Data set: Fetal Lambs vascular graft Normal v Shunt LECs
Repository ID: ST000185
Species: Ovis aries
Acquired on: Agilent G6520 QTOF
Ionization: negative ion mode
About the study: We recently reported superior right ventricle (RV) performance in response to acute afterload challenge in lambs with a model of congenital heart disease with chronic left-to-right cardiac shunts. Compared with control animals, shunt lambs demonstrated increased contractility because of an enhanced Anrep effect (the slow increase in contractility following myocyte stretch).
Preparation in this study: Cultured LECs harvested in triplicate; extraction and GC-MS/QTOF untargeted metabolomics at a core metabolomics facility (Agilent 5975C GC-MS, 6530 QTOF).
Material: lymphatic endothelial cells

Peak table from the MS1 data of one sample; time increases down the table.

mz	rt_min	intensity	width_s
280.234	27.65	1.2e3	36
253.025	27.65	1.1e3	18
354.851	27.65	1.0e3	17
436.865	27.67	1.3e3	12
438.863	27.67	1.2e3	10
291.199	27.67	1.0e3	82
445.186	27.67	1.0e3	22
866.012	27.67	9.6e2	8
462.897	27.67	8.6e2	23
233.044	27.68	1.3e3	87
293.185	27.68	1.2e3	9
210.931	27.68	9.8e2	13
350.849	27.68	8.1e2	10
196.884	27.70	1.0e3	8
473.258	27.70	8.3e2	15
533.809	27.70	8.2e2	31
201.111	27.72	1.1e3	67
176.926	27.72	1.1e3	11
323.014	27.72	8.8e2	19
380.975	27.73	9.6e2	11
222.028	27.73	9.6e2	19
396.218	27.75	1.1e3	39
250.019	27.75	8.3e2	9
338.897	27.77	1.1e3	17
297.151	27.77	1.0e3	15
402.974	27.77	8.8e2	11
406.865	27.77	8.8e2	22
354.847	27.77	8.7e2	8
353.855	27.77	8.3e2	19
439.118	27.78	8.4e2	12
440.858	27.80	1.1e3	20
536.807	27.80	9.6e2	58
192.884	27.82	1.4e3	24
293.180	27.82	1.3e3	7
252.903	27.82	8.2e2	13
305.217	27.83	1.2e3	67
444.950	27.83	8.5e2	8
438.857	27.85	1.4e3	51
434.967	27.85	8.5e2	10
243.966	27.87	1.2e3	30
196.887	27.87	1.1e3	13
807.996	27.87	1.0e3	16
161.003	27.87	9.7e2	32
473.267	27.87	8.5e2	11
137.036	27.87	8.3e2	10
440.865	27.88	1.1e3	13
297.155	27.88	8.2e2	9
473.847	27.90	1.6e3	128
272.884	27.95	1.1e3	37
439.113	27.95	1.1e3	13
533.814	27.97	8.1e2	15
253.026	27.98	1.2e3	32
338.900	27.98	1.0e3	9
1161.971	27.98	9.6e2	38
486.939	27.98	8.8e2	16
277.202	27.98	8.8e2	17
249.152	27.98	8.3e2	13
241.215	28.00	9.1e2	15
958.968	28.00	8.7e2	77
439.118	28.02	1.1e3	25
201.113	28.03	1.2e3	26
434.886	28.03	1.0e3	6
209.005	28.03	9.3e2	40
370.873	28.05	1.4e3	27
223.021	28.05	1.2e3	16
234.921	28.05	1.1e3	13
247.049	28.05	9.3e2	15
138.019	28.07	8.6e2	56
276.944	28.08	1.3e3	10
445.185	28.10	1.1e3	21
536.806	28.10	8.7e2	85
156.949	28.12	1.1e3	34
354.851	28.12	9.6e2	34
252.900	28.12	8.6e2	11
186.973	28.13	1.0e3	16
494.951	28.13	9.7e2	7
446.886	28.13	8.6e2	23
350.844	28.15	8.4e2	14
280.236	28.17	1.1e3	15
233.045	28.18	1.3e3	43
443.255	28.18	9.4e2	15
432.895	28.18	8.6e2	21
408.863	28.20	1.4e3	88
285.046	28.20	9.4e2	25
161.004	28.20	9.2e2	21
361.008	28.20	9.0e2	17
969.003	28.22	1.1e3	81
370.868	28.23	1.4e3	17
807.990	28.23	1.2e3	47
285.098	28.23	1.1e3	22
156.945	28.23	1.0e3	10
288.911	28.23	8.8e2	11
498.876	28.23	8.1e2	13
192.882	28.25	1.5e3	6
440.854	28.25	1.1e3	6
434.877	28.25	9.7e2	17
439.111	28.25	9.2e2	10
445.194	28.27	1.0e3	10
294.886	28.27	8.4e2	4
404.982	28.27	8.2e2	6
254.902	28.28	1.5e3	27
445.184	28.33	1.2e3	12
252.903	28.33	1.0e3	44
458.831	28.33	9.0e2	21
280.237	28.37	1.3e3	46
380.972	28.37	8.6e2	19
138.021	28.37	8.1e2	8
293.183	28.38	1.5e3	34
196.889	28.38	1.2e3	16
291.198	28.40	1.4e3	36
222.025	28.40	8.1e2	14
535.806	28.42	1.1e3	61
319.231	28.42	9.9e2	78
174.060	28.42	8.1e2	51
257.921	28.42	8.1e2	17
484.939	28.42	8.1e2	14
440.861	28.43	1.0e3	11
855.983	28.43	8.4e2	61
544.960	28.43	8.3e2	27
241.217	28.45	1.2e3	64
350.846	28.45	8.7e2	17
247.054	28.47	1.1e3	32
339.198	28.48	1.1e3	27
439.109	28.48	8.8e2	8
286.910	28.50	1.6e3	14
195.029	28.50	8.6e2	32
222.027	28.52	1.3e3	40
370.867	28.52	1.2e3	8
234.921	28.52	1.1e3	24
552.819	28.52	9.9e2	43
241.970	28.52	9.7e2	34
233.927	28.52	8.5e2	8
186.970	28.53	1.3e3	14
285.099	28.53	1.1e3	11
254.900	28.55	1.5e3	28
208.936	28.55	1.4e3	8
356.993	28.55	1.1e3	41
434.882	28.57	1.3e3	24
486.942	28.57	8.8e2	17
249.146	28.57	8.4e2	9
280.234	28.58	1.1e3	11
330.981	28.58	9.9e2	28
156.945	28.58	9.2e2	11
209.067	28.58	8.4e2	20
269.248	28.58	8.1e2	13
218.924	28.60	1.3e3	73
337.896	28.60	1.2e3	35
288.912	28.60	9.5e2	20
285.041	28.60	8.3e2	10
470.890	28.62	8.3e2	25
422.851	28.62	8.0e2	12
978.977	28.63	1.5e3	125
291.201	28.63	1.3e3	15
445.185	28.63	1.1e3	8
253.026	28.63	1.1e3	62
535.812	28.63	9.1e2	9
286.911	28.65	1.6e3	10
272.882	28.65	1.0e3	67
233.924	28.65	9.7e2	26
208.070	28.67	1.5e3	139
208.933	28.67	1.4e3	21
210.927	28.68	9.1e2	31
439.118	28.68	8.8e2	25
350.845	28.68	8.6e2	9
254.903	28.70	1.3e3	15
882.998	28.70	9.9e2	33
297.239	28.70	8.7e2	11
473.256	28.70	8.1e2	8
323.007	28.72	9.9e2	18
484.937	28.72	8.0e2	8
348.838	28.73	8.6e2	27
420.869	28.73	8.4e2	8
997.012	28.75	1.4e3	91
482.942	28.75	8.2e2	49
354.851	28.77	9.1e2	52
544.964	28.77	8.8e2	6
288.909	28.77	8.3e2	13
1031.016	28.77	8.2e2	28
177.040	28.78	1.2e3	119
291.197	28.78	1.1e3	18
121.037	28.82	1.6e3	17
285.099	28.82	1.3e3	9
440.857	28.82	1.3e3	56
433.297	28.82	9.7e2	7
252.906	28.82	9.3e2	7
494.941	28.85	8.9e2	10
241.213	28.85	8.6e2	11
194.935	28.87	1.6e3	8
337.900	28.87	1.1e3	37
249.977	28.87	9.4e2	9
297.152	28.88	1.1e3	16
443.257	28.88	1.0e3	50
457.832	28.88	9.0e2	65
247.056	28.90	1.2e3	28
186.974	28.90	1.1e3	20
233.924	28.90	1.0e3	18
406.864	28.90	9.6e2	24
380.968	28.90	8.7e2	12
984.998	28.92	9.4e2	60
424.844	28.92	8.6e2	15
473.261	28.92	8.3e2	16
432.903	28.93	9.6e2	49
312.171	28.93	8.8e2	56
356.993	28.93	8.8e2	12
137.036	28.93	8.6e2	36
293.186	28.95	1.4e3	11
254.904	28.95	1.3e3	6
210.929	28.95	9.5e2	11
171.102	28.95	9.1e2	16
470.890	28.95	8.2e2	7
398.862	28.97	1.5e3	42
266.151	28.97	1.5e3	77
301.217	28.97	8.7e2	23
338.896	28.98	1.1e3	13
252.904	28.98	1.0e3	10
288.909	28.98	8.4e2	11
129.091	29.00	1.2e3	40
305.218	29.02	1.6e3	46
156.950	29.02	1.1e3	15
186.970	29.02	9.1e2	17
434.885	29.03	1.1e3	10
339.201	29.03	1.0e3	20
445.187	29.05	1.2e3	26
780.032	29.05	1.1e3	19
365.020	29.05	1.0e3	45
297.151	29.05	8.6e2	5
438.857	29.07	1.5e3	68
350.847	29.07	1.0e3	32
138.019	29.07	9.4e2	30
222.026	29.08	1.2e3	49
342.959	29.08	1.1e3	127
484.940	29.08	9.2e2	27
208.934	29.10	1.5e3	29
254.902	29.10	1.3e3	14
404.982	29.10	9.3e2	24
158.919	29.10	8.8e2	34
398.953	29.10	8.7e2	22
241.970	29.10	8.2e2	10
172.829	29.12	8.3e2	43
280.236	29.13	1.5e3	34
406.864	29.13	1.1e3	20
494.949	29.13	1.1e3	15
165.012	29.13	9.9e2	9
218.925	29.15	1.3e3	24
223.022	29.15	1.3e3	39
867.003	29.15	1.2e3	29
161.003	29.15	1.1e3	58
354.854	29.15	8.4e2	20
278.944	29.17	1.4e3	152
1176.235	29.17	1.0e3	136
310.900	29.17	9.9e2	18
135.970	29.17	9.8e2	34
460.914	29.17	9.6e2	4
358.868	29.18	8.6e2	7
181.001	29.20	1.0e3	15
272.885	29.20	8.7e2	8
380.972	29.20	8.5e2	11
243.967	29.22	1.4e3	81
807.989	29.22	1.4e3	45
297.151	29.22	1.2e3	17
339.199	29.22	1.0e3	14
468.881	29.22	9.4e2	10
220.923	29.22	8.8e2	19
498.879	29.22	8.6e2	22
222.029	29.23	1.3e3	12
252.902	29.23	1.2e3	21
182.964	29.23	8.9e2	10
186.974	29.25	1.1e3	9
883.001	29.25	9.8e2	30
323.010	29.25	9.3e2	10
249.152	29.27	9.2e2	25
209.003	29.27	8.5e2	13
253.029	29.28	1.1e3	18
247.053	29.28	8.6e2	10
286.911	29.30	1.4e3	34
370.873	29.30	1.1e3	7
174.959	29.30	1.1e3	9
337.895	29.33	1.0e3	17
241.971	29.33	8.1e2	9
241.218	29.35	1.0e3	18
439.115	29.35	9.5e2	24
285.101	29.37	1.2e3	5
256.897	29.37	1.1e3	22
338.895	29.37	9.2e2	19
293.893	29.37	8.6e2	9
1010.024	29.37	8.5e2	32
129.091	29.38	1.1e3	21
254.899	29.40	1.6e3	16
156.946	29.40	1.0e3	32
978.982	29.42	1.5e3	4
115.076	29.42	1.5e3	92
476.842	29.43	1.4e3	31
115.093	29.48	1.1e3	6
456.891	29.50	1.3e3	5
233.955	29.50	8.5e2	6
284.305	29.50	8.1e2	6
143.129	29.52	1.6e3	6
208.964	29.52	1.3e3	6
233.080	29.53	1.5e3	4
193.081	29.53	9.3e2	6
412.880	29.55	1.1e3	5
293.218	29.55	9.7e2	5
370.919	29.55	8.7e2	5
456.833	29.60	1.4e3	54
285.099	29.62	1.3e3	26
337.896	29.63	9.7e2	6
440.853	29.63	9.4e2	7
370.873	29.63	9.4e2	10
429.238	29.63	9.2e2	8
414.856	29.65	1.3e3	13
1176.236	29.65	1.1e3	85
416.874	29.65	8.8e2	10
258.919	29.67	1.6e3	8
605.997	29.67	1.6e3	146
280.237	29.67	1.3e3	61
476.839	29.67	1.2e3	50
161.003	29.67	1.1e3	16
323.005	29.67	1.0e3	16
534.809	29.68	1.5e3	78
291.201	29.68	1.4e3	25
438.857	29.68	1.3e3	23
484.947	29.68	1.1e3	6
310.903	29.68	9.6e2	31
254.900	29.70	1.6e3	34
969.001	29.70	1.3e3	69
173.957	29.70	1.2e3	23
253.027	29.70	1.1e3	21
165.006	29.70	9.9e2	5
1008.036	29.72	1.2e3	15
473.850	29.72	9.6e2	12
404.979	29.72	9.1e2	8
201.113	29.73	1.3e3	86
247.050	29.73	1.3e3	7
406.866	29.73	1.1e3	23
434.884	29.73	1.0e3	40
330.979	29.73	9.4e2	10
544.964	29.73	9.4e2	10
484.940	29.73	9.3e2	23
312.173	29.73	8.7e2	24
408.863	29.75	1.4e3	15
254.904	29.75	1.1e3	9
958.971	29.75	1.1e3	34
445.189	29.75	1.1e3	8
439.116	29.77	1.0e3	20
234.921	29.77	8.0e2	17
304.988	29.78	1.6e3	41
129.091	29.78	1.4e3	14
780.028	29.78	1.1e3	79
252.902	29.78	1.1e3	27
274.881	29.78	9.8e2	19
181.004	29.78	9.0e2	20
323.012	29.78	8.7e2	12
293.186	29.80	1.6e3	22
278.944	29.80	1.4e3	43
410.855	29.82	1.6e3	75
291.197	29.82	1.2e3	10
210.934	29.82	1.0e3	7
468.889	29.82	8.9e2	17
194.937	29.83	1.3e3	6
473.256	29.83	8.4e2	16
544.967	29.83	8.0e2	12
305.216	29.85	1.5e3	26
223.021	29.85	1.2e3	31
984.993	29.85	1.1e3	40
165.005	29.87	1.0e3	8
330.980	29.88	9.9e2	31
297.151	29.88	9.8e2	21
174.959	29.88	9.7e2	9
174.955	29.92	1.2e3	15
256.896	29.92	9.7e2	27
186.971	29.92	9.6e2	15
250.018	29.92	9.3e2	16
352.854	29.93	1.5e3	90
284.270	29.93	1.4e3	20
272.882	29.93	1.1e3	25
473.856	29.93	9.5e2	16
172.830	29.93	8.4e2	43
424.840	29.93	8.3e2	10
422.845	29.93	8.0e2	17
439.109	29.95	1.2e3	16
445.191	29.95	9.6e2	12
1161.967	29.95	8.4e2	39
354.853	29.95	8.3e2	30
194.932	29.97	1.4e3	7
342.960	29.97	1.3e3	24
807.991	29.97	1.1e3	35
855.971	29.97	1.0e3	21
177.041	30.00	1.3e3	73
280.985	30.00	1.1e3	11
544.959	30.00	8.7e2	22
429.242	30.00	8.5e2	17
208.933	30.02	1.5e3	36
395.866	30.02	1.2e3	85
156.947	30.02	8.3e2	25
339.199	30.03	1.3e3	44
691.973	30.03	1.2e3	32
440.853	30.03	1.0e3	18
321.210	30.03	9.1e2	19
361.010	30.03	9.1e2	9
253.027	30.03	9.0e2	20
